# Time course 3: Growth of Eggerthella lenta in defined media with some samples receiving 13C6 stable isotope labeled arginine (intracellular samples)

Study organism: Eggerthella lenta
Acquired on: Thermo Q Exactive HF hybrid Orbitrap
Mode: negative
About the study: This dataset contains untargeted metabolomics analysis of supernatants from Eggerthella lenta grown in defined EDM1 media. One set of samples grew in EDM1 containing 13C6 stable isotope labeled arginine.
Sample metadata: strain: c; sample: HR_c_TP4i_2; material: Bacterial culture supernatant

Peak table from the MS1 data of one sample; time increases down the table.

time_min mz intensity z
2.08 204.932 5.6e4 -
2.08 129.976 5.1e4 -
2.08 319.889 5.1e4 -
2.08 104.035 4.4e4 -
2.08 385.848 4.4e4 -
2.08 205.923 4.4e4 -
2.08 62.985 3.7e4 -
2.08 188.895 3.6e4 -
2.08 231.943 3.6e4 -
2.08 104.928 3.5e4 -
2.08 178.916 3.3e4 -
2.08 206.922 3.1e4 -
2.08 194.906 2.9e4 -
2.08 61.475 2.9e4 -
2.08 61.474 2.6e4 -
2.08 199.902 2.6e4 -
2.08 382.840 2.6e4 -
2.08 145.931 2.3e4 -
2.08 102.934 2.2e4 -
2.08 101.925 2.2e4 -
2.08 220.927 2.2e4 -
2.08 165.909 2.0e4 -
2.08 147.918 1.9e4 -
2.08 235.919 1.9e4 -
2.08 162.914 1.9e4 -
2.08 218.882 1.7e4 -
2.08 355.821 1.7e4 -
2.10 122.894 1.2e5 -
2.10 282.841 8.3e4 -
2.10 259.878 7.9e4 -
2.10 383.848 7.9e4 -
2.10 265.912 6.9e4 -
2.10 182.919 6.5e4 -
2.10 251.846 6.2e4 -
2.10 370.839 6.1e4 -
2.10 214.939 5.2e4 -
2.10 273.884 5.1e4 -
2.10 134.895 4.9e4 -
2.10 163.914 4.4e4 -
2.10 221.875 4.1e4 -
2.10 124.891 4.0e4 -
2.10 294.897 4.0e4 -
2.10 315.931 3.8e4 -
2.10 222.914 3.7e4 -
2.10 368.858 3.5e4 -
2.10 250.892 3.5e4 -
2.10 246.928 3.2e4 -
2.10 246.864 3.1e4 -
2.10 212.133 2.7e4 -
2.10 333.900 2.5e4 -
2.10 89.926 2.2e4 -
2.10 250.920 2.1e4 -
2.10 119.924 2.0e4 -
2.10 158.028 1.9e4 -
2.10 256.893 1.7e4 -
2.10 311.169 1.7e4 -
2.10 255.990 1.7e4 -
2.10 201.906 1.5e4 -
2.11 241.922 4.8e4 -
2.11 216.884 4.8e4 -
2.11 288.912 3.2e4 -
2.11 226.824 2.6e4 -
2.11 237.886 2.4e4 -
2.11 95.025 1.5e4 -
2.12 137.905 1.3e4 -
2.13 241.972 7.4e4 -
2.13 214.823 5.5e4 -
2.13 90.988 5.4e4 -
2.13 353.849 3.6e4 -
2.13 190.880 2.9e4 -
2.13 203.104 1.9e4 -
2.14 186.898 1.1e5 -
2.14 213.884 5.7e4 -
2.14 218.876 3.6e4 -
2.14 236.930 2.8e4 -
2.14 223.912 2.6e4 -
2.14 100.953 2.2e4 -
2.14 356.829 2.0e4 -
2.14 342.854 1.4e4 -
2.15 214.889 2.3e4 -
2.15 314.818 1.8e4 -
2.15 126.031 1.6e4 -
2.15 173.082 1.6e4 -
2.15 190.938 1.6e4 -
2.15 302.899 1.3e4 -
2.16 214.935 3.2e4 -
2.16 355.850 2.9e4 -
2.16 403.832 1.5e4 -
2.16 498.785 1.4e4 -
2.18 102.933 1.8e4 -
2.19 190.979 2.7e4 -
2.19 173.008 2.0e4 -
2.22 190.976 3.0e4 -
2.22 277.877 1.3e4 -
2.23 112.989 2.6e4 -
2.23 196.922 1.8e4 -
2.23 321.904 1.5e4 -
2.23 118.925 1.4e4 -
2.23 188.949 1.3e4 -
2.25 197.890 1.2e5 -
2.25 316.943 1.6e4 -
2.25 212.063 1.4e4 -
2.26 343.022 3.2e4 -
2.26 272.187 1.7e4 -
2.26 321.872 1.5e4 -
2.28 91.020 5.0e4 -
2.28 146.972 2.4e4 -
2.28 231.998 2.2e4 -
2.28 267.875 2.2e4 -
2.28 350.868 1.4e4 -
2.30 386.842 5.8e4 -
2.30 188.888 1.6e4 -
2.30 169.051 1.4e4 -
2.30 404.847 1.4e4 -
2.30 99.045 1.3e4 -
2.31 299.866 1.9e4 -
2.32 111.015 4.6e4 -
2.32 417.855 1.3e4 -
2.33 351.868 1.7e4 -
2.33 179.008 1.6e4 -
2.34 160.842 1.9e5 -
2.34 136.863 1.1e5 -
2.34 297.954 8.1e4 -
2.34 112.017 7.4e4 -
2.34 258.916 7.0e4 -
2.34 256.950 6.3e4 -
2.34 258.951 5.8e4 -
2.34 90.987 4.9e4 -
2.34 112.963 3.2e4 -
2.34 182.897 2.8e4 -
2.34 260.946 2.3e4 -
2.34 190.859 2.2e4 -
2.34 203.093 2.1e4 -
2.34 100.946 2.1e4 -
2.34 231.994 1.9e4 -
2.34 146.997 1.9e4 -
2.34 212.130 1.8e4 -
2.34 482.790 1.5e4 -
2.34 138.020 1.5e4 -
2.34 248.887 1.4e4 -
2.36 169.018 1.7e5 -
2.36 349.867 7.7e4 -
2.36 98.949 5.9e4 -
2.36 174.016 3.0e4 -
2.36 335.891 3.0e4 -
2.36 208.919 2.2e4 -
2.36 212.945 1.7e4 -
2.36 96.009 1.5e4 -
2.36 210.916 1.4e4 -
2.36 187.889 1.4e4 -
2.36 158.847 1.4e4 -
2.37 130.051 1.1e5 -
2.37 191.855 1.1e5 -
2.37 225.897 5.5e4 -
2.37 136.910 5.1e4 -
2.37 275.880 3.5e4 -
2.37 126.881 2.6e4 -
2.37 190.889 2.2e4 -
2.37 298.943 1.9e4 -
2.37 187.098 1.8e4 -
2.37 231.918 1.6e4 -
2.37 251.948 1.5e4 -
2.37 189.889 1.4e4 -
2.37 157.051 1.3e4 -
2.37 187.856 1.3e4 -
2.37 172.007 1.3e4 -
2.38 173.926 1.9e5 -
2.38 257.819 1.6e5 -
2.38 118.051 1.3e5 -
2.38 180.900 9.5e4 -
2.38 259.816 6.3e4 -
2.38 190.882 2.8e4 -
2.38 340.836 2.7e4 -
2.38 229.874 2.5e4 -
2.38 82.954 2.4e4 -
2.38 183.033 2.3e4 -
2.38 138.907 1.8e4 -
2.38 334.864 1.8e4 -
2.38 190.918 1.7e4 -
2.38 150.934 1.5e4 -
2.38 294.831 1.5e4 -
2.38 156.030 1.3e4 -
2.39 140.986 5.5e4 -
2.39 191.928 4.4e4 -
2.39 165.023 4.0e4 -
2.39 168.999 2.0e4 -
2.39 227.895 1.9e4 -
2.39 188.075 1.7e4 -
2.39 274.986 1.6e4 -
2.40 215.005 2.2e4 -
2.43 221.903 2.9e4 -
2.43 246.928 1.3e4 -
2.43 187.908 1.3e4 -
2.44 255.822 1.8e5 -
2.44 128.018 4.7e4 -
2.44 190.977 2.7e4 -
2.44 212.133 2.3e4 -
2.44 138.860 2.3e4 -
2.44 147.066 2.2e4 -
2.44 206.082 2.2e4 -
2.44 231.870 2.0e4 -
2.45 348.860 2.8e4 -
2.45 126.936 2.0e4 -
2.48 146.907 2.0e4 -
2.48 214.824 1.8e4 -
2.49 185.866 7.0e4 -
2.49 143.865 6.6e4 -
2.49 315.834 4.5e4 -
2.49 61.989 3.2e4 -
2.49 150.916 2.0e4 -
2.49 91.007 2.0e4 -
2.49 354.032 1.6e4 -
2.49 326.830 1.5e4 -
2.49 223.909 1.4e4 -
2.49 186.864 1.4e4 -
2.49 212.087 1.4e4 -
2.49 258.171 1.3e4 -
2.50 172.868 2.5e4 -
2.50 122.025 1.4e4 -
2.50 246.864 1.4e4 -
2.53 162.839 1.7e5 -
2.53 141.868 1.1e5 -
2.53 149.028 4.3e4 -
2.53 190.878 2.4e4 -
2.53 185.948 1.9e4 -
2.53 100.953 1.8e4 -
2.53 214.821 1.5e4 -
2.54 86.000 1.1e5 -
2.54 131.035 7.7e4 -
2.54 253.093 5.9e4 -
2.54 297.869 1.7e4 -
2.54 238.858 1.6e4 -
2.55 135.011 7.3e4 -
2.55 103.040 4.7e4 -
2.55 170.871 3.8e4 -
2.55 317.830 3.4e4 -
2.55 231.996 2.0e4 -
2.55 408.824 1.7e4 -
2.55 231.918 1.3e4 -
2.55 169.834 1.3e4 -
2.57 128.878 1.5e4 -
2.59 287.089 5.4e4 -
2.59 91.020 5.1e4 -
2.59 339.839 5.0e4 -
2.59 288.092 4.6e4 1
2.59 304.079 4.2e4 -
2.59 146.971 2.4e4 -
2.59 242.086 2.0e4 -
2.59 212.063 1.5e4 -
2.61 133.012 4.3e4 -
2.61 305.082 3.8e4 -
2.61 134.014 3.0e4 -
2.61 190.918 1.7e4 -
2.61 356.829 1.5e4 -
2.61 187.908 1.4e4 -
2.61 112.981 1.3e4 -
2.62 123.902 2.1e4 -
2.62 132.015 1.6e4 -
2.62 241.083 1.6e4 -
2.63 146.941 1.9e4 -
2.63 245.093 1.5e4 -
2.63 376.813 1.4e4 -
2.64 131.035 1.9e5 1
2.64 202.998 2.5e4 -
2.64 152.001 1.5e4 -
2.65 90.988 5.1e4 -
2.65 134.014 4.5e4 -
2.67 133.012 9.8e4 -
2.67 132.016 3.8e4 -
2.67 117.000 1.5e4 -
2.67 87.045 1.4e4 -
2.68 230.960 1.5e4 -
2.69 155.002 1.8e5 -
2.69 105.017 1.5e5 -
2.69 115.015 3.8e4 -
2.69 212.129 1.6e4 -
2.69 190.974 1.6e4 -
2.70 102.949 2.0e5 -
2.70 191.073 1.0e5 -
2.70 145.031 6.5e4 -
2.70 190.077 2.1e4 -
2.72 132.016 5.2e4 -
2.72 161.043 2.4e4 -
2.72 98.907 2.3e4 -
2.72 189.038 1.8e4 -
2.72 231.865 1.7e4 -
2.72 340.855 1.7e4 -
2.72 173.963 1.5e4 -
2.74 233.046 1.5e4 -
2.75 174.060 2.9e4 -
2.78 158.012 3.8e4 -
2.78 113.008 3.4e4 -
2.78 146.971 2.0e4 -
2.78 60.014 1.4e4 -
2.78 270.171 1.4e4 -
2.79 133.012 2.1e5 -
2.79 104.021 1.8e5 -
2.79 112.964 3.0e4 -
2.79 84.009 2.8e4 -
2.79 218.013 2.4e4 -
2.79 238.913 2.4e4 -
2.79 106.017 1.7e4 -
2.79 246.009 1.6e4 -
2.79 301.826 1.4e4 -
2.79 168.013 1.4e4 -
2.79 150.024 1.4e4 -
2.80 196.008 3.7e4 -
2.80 249.021 3.6e4 -
2.80 248.025 3.4e4 -
2.80 247.005 3.3e4 -
2.80 220.030 2.1e4 -
2.80 151.020 1.9e4 -
2.82 203.021 6.8e4 -
2.82 221.026 2.1e4 -
2.82 247.029 1.4e4 -
2.82 162.940 1.4e4 -
2.83 132.016 1.0e5 -
2.83 61.010 7.1e4 -
2.83 140.986 5.1e4 -
2.83 107.013 3.5e4 -
2.83 133.992 3.0e4 -
2.83 103.025 2.2e4 -
2.83 176.023 2.2e4 -
2.83 150.026 2.1e4 -
2.83 219.010 1.8e4 -
2.84 134.014 1.0e5 -
2.84 160.936 7.5e4 -
2.84 159.009 5.4e4 1
2.84 138.988 4.3e4 -
2.84 179.015 4.2e4 -
2.84 151.023 4.1e4 -
2.84 178.018 3.0e4 -
2.84 177.019 3.0e4 -
2.84 195.011 2.4e4 -
2.84 201.983 2.4e4 -
2.84 212.018 2.2e4 -
2.84 131.014 1.7e4 -
2.84 131.019 1.6e4 -
2.86 88.009 7.4e4 -
2.86 143.933 1.6e4 -
2.86 124.982 1.4e4 -
2.87 152.001 1.7e4 -
2.88 159.939 2.1e4 -
2.88 178.051 1.6e4 -
2.88 194.031 1.3e4 -
2.89 183.082 1.3e4 -
2.90 90.988 5.3e4 -
2.90 61.979 4.8e4 -
2.90 112.963 3.4e4 -
2.92 205.840 3.7e4 -
2.92 202.998 3.0e4 -
2.92 91.000 1.7e4 -
2.93 190.975 2.1e4 -
2.93 212.129 2.0e4 -
2.94 124.955 2.1e4 -
2.97 91.006 3.9e4 -
2.97 113.009 2.4e4 -
3.03 61.997 4.4e4 -
3.04 146.971 1.7e4 -
3.04 136.991 1.3e4 -
3.06 190.055 1.4e5 -
3.06 129.056 9.1e4 -
3.06 140.986 5.3e4 -
3.06 115.040 4.8e4 -
3.06 263.853 3.6e4 1
3.06 207.837 3.5e4 -
3.06 174.926 2.3e4 -
3.07 61.998 4.2e4 -
3.09 190.939 1.8e4 -
3.09 209.834 1.4e4 -
3.11 140.986 5.5e4 -
3.13 133.012 7.3e4 -
3.13 90.988 5.1e4 -
3.14 91.000 1.9e4 -
3.14 136.894 1.4e4 -
3.16 190.975 1.9e4 -
3.17 146.906 1.7e4 -
3.18 112.963 3.1e4 -
3.18 388.842 2.4e4 -
3.18 200.075 2.1e4 -
3.18 191.056 1.8e4 -
3.20 174.060 3.0e4 -
3.20 214.823 1.5e4 -
3.20 231.867 1.5e4 -
3.23 61.998 3.7e4 -
3.23 214.939 1.6e4 -
3.23 231.999 1.5e4 -
3.24 192.933 1.6e4 -
3.26 140.986 5.2e4 -
3.26 113.008 3.2e4 -
3.26 146.972 1.7e4 -
3.28 146.941 2.0e4 -
3.30 218.104 5.7e4 1
3.30 119.908 1.4e4 -
3.31 212.016 1.7e4 -
3.31 196.853 1.3e4 -
3.34 188.862 3.3e4 -
3.34 212.134 1.9e4 -
3.34 233.983 1.7e4 -
3.34 260.916 1.6e4 -
